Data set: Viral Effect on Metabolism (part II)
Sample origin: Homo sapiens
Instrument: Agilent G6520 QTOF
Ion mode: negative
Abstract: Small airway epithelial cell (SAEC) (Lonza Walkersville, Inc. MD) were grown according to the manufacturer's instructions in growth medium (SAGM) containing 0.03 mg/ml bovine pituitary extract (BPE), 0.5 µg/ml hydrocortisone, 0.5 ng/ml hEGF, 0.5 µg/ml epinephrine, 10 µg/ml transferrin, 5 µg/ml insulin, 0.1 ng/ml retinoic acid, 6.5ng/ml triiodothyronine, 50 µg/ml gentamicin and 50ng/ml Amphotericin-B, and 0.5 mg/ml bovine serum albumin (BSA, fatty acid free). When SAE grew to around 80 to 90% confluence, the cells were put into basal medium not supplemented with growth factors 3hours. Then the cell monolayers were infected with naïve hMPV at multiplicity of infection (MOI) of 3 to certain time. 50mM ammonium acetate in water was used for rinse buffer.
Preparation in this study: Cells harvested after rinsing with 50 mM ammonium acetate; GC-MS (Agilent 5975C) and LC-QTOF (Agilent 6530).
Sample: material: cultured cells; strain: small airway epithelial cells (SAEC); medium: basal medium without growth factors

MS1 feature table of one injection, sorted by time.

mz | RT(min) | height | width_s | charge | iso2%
544.963 | 26.92 | 2.5e3 | 8 | - | -
494.968 | 26.92 | 2.5e3 | 9 | - | -
480.970 | 26.92 | 2.1e3 | 11 | 3 | -
565.321 | 26.92 | 2.0e3 | 41 | - | -
199.170 | 26.92 | 1.9e3 | 10 | - | -
445.291 | 26.92 | 1.7e3 | 15 | - | -
436.280 | 26.92 | 1.5e3 | 12 | - | -
460.305 | 26.92 | 1.5e3 | 15 | - | -
515.278 | 26.92 | 1.2e3 | 22 | - | -
297.199 | 26.92 | 1.2e3 | 26 | - | -
627.363 | 26.92 | 1.1e3 | 34 | - | -
485.270 | 26.92 | 1.0e3 | 27 | - | -
537.330 | 26.92 | 1.0e3 | 31 | - | -
286.101 | 26.92 | 1.0e3 | 22 | - | -
594.961 | 26.94 | 3.1e3 | 7 | - | -
644.958 | 26.94 | 2.7e3 | 9 | - | -
196.995 | 26.94 | 2.4e3 | 53 | - | -
477.328 | 26.94 | 2.4e3 | 23 | - | -
755.457 | 26.94 | 1.8e3 | 84 | - | -
530.964 | 26.94 | 1.7e3 | 12 | - | -
624.404 | 26.94 | 1.7e3 | 54 | - | -
261.128 | 26.94 | 1.4e3 | 36 | - | -
130.993 | 26.94 | 1.2e3 | 32 | - | -
500.655 | 26.94 | 1.1e3 | 9 | 2 | -
444.251 | 26.94 | 9.9e2 | 55 | - | -
455.276 | 26.94 | 9.8e2 | 16 | - | -
478.308 | 26.94 | 9.7e2 | 10 | - | -
626.377 | 26.94 | 9.2e2 | 8 | - | -
271.079 | 26.95 | 1.6e3 | 27 | - | -
530.969 | 26.95 | 1.5e3 | 7 | - | -
580.963 | 26.95 | 1.3e3 | 14 | - | -
637.350 | 26.95 | 1.1e3 | 9 | - | -
210.917 | 26.97 | 1.8e3 | 11 | - | -
515.286 | 26.97 | 1.3e3 | 18 | - | -
538.330 | 26.97 | 1.2e3 | 14 | - | -
334.145 | 26.97 | 1.1e3 | 29 | - | -
194.939 | 26.99 | 3.1e3 | 8 | - | -
566.313 | 26.99 | 1.3e3 | 68 | - | -
401.285 | 26.99 | 1.3e3 | 7 | - | -
375.182 | 26.99 | 9.4e2 | 9 | - | -
168.965 | 26.99 | 9.3e2 | 24 | - | -
262.075 | 27.00 | 1.6e3 | 79 | - | -
180.994 | 27.00 | 1.5e3 | 47 | - | -
437.268 | 27.00 | 1.5e3 | 17 | - | -
122.969 | 27.00 | 1.3e3 | 11 | - | -
235.112 | 27.00 | 1.3e3 | 26 | - | -
439.264 | 27.00 | 9.6e2 | 7 | - | -
293.176 | 27.02 | 1.8e3 | 23 | - | -
241.217 | 27.02 | 1.7e3 | 23 | - | -
236.176 | 27.02 | 1.5e3 | 30 | - | -
564.346 | 27.02 | 1.2e3 | 48 | - | -
388.132 | 27.02 | 1.0e3 | 22 | - | -
463.293 | 27.04 | 3.1e3 | 45 | - | -
297.154 | 27.04 | 2.5e3 | 9 | 1 | -
311.169 | 27.04 | 1.5e3 | 14 | - | -
446.272 | 27.04 | 1.3e3 | 18 | - | -
470.255 | 27.04 | 1.2e3 | 41 | - | -
321.200 | 27.04 | 1.2e3 | 29 | - | -
195.036 | 27.04 | 1.2e3 | 19 | - | -
220.066 | 27.05 | 1.9e3 | 19 | - | -
477.322 | 27.05 | 1.4e3 | 8 | - | -
350.110 | 27.05 | 1.2e3 | 51 | - | -
471.271 | 27.05 | 1.1e3 | 8 | - | -
465.290 | 27.05 | 1.0e3 | 10 | - | -
492.328 | 27.05 | 9.7e2 | 12 | - | -
457.270 | 27.07 | 1.0e3 | 6 | - | -
499.277 | 27.09 | 1.2e3 | 10 | - | -
600.379 | 27.09 | 9.7e2 | 45 | - | -
275.106 | 27.10 | 1.9e3 | 69 | - | -
192.070 | 27.10 | 1.8e3 | 112 | - | -
291.103 | 27.10 | 1.5e3 | 49 | - | -
517.281 | 27.10 | 9.5e2 | 15 | - | -
637.362 | 27.10 | 9.3e2 | 48 | - | -
489.294 | 27.12 | 1.6e3 | 20 | - | -
263.044 | 27.12 | 1.3e3 | 11 | - | -
625.392 | 27.12 | 1.2e3 | 44 | - | -
414.253 | 27.14 | 2.1e3 | 74 | - | -
248.053 | 27.14 | 9.9e2 | 11 | - | -
306.076 | 27.14 | 9.7e2 | 70 | - | -
488.281 | 27.14 | 9.2e2 | 7 | - | -
515.278 | 27.15 | 1.1e3 | 5 | - | -
129.092 | 27.15 | 9.9e2 | 52 | - | -
195.033 | 27.17 | 1.3e3 | 8 | - | -
194.979 | 27.17 | 1.1e3 | 15 | - | -
665.327 | 27.17 | 9.8e2 | 10 | - | -
224.166 | 27.19 | 1.2e3 | 50 | - | -
316.062 | 27.19 | 1.0e3 | 42 | - | -
345.088 | 27.20 | 1.9e3 | 138 | - | -
178.985 | 27.20 | 1.4e3 | 42 | - | -
369.102 | 27.20 | 9.5e2 | 76 | - | -
255.025 | 27.22 | 1.2e3 | 9 | - | -
450.314 | 27.24 | 1.9e3 | 30 | - | -
278.158 | 27.24 | 1.1e3 | 17 | - | -
420.260 | 27.24 | 9.5e2 | 16 | - | -
351.095 | 27.25 | 2.1e3 | 123 | - | -
418.253 | 27.25 | 1.5e3 | 47 | - | -
318.149 | 27.25 | 1.1e3 | 54 | - | -
463.299 | 27.27 | 2.1e3 | 11 | - | -
365.231 | 27.27 | 1.9e3 | 19 | - | -
514.675 | 27.27 | 1.4e3 | 18 | 2 | -
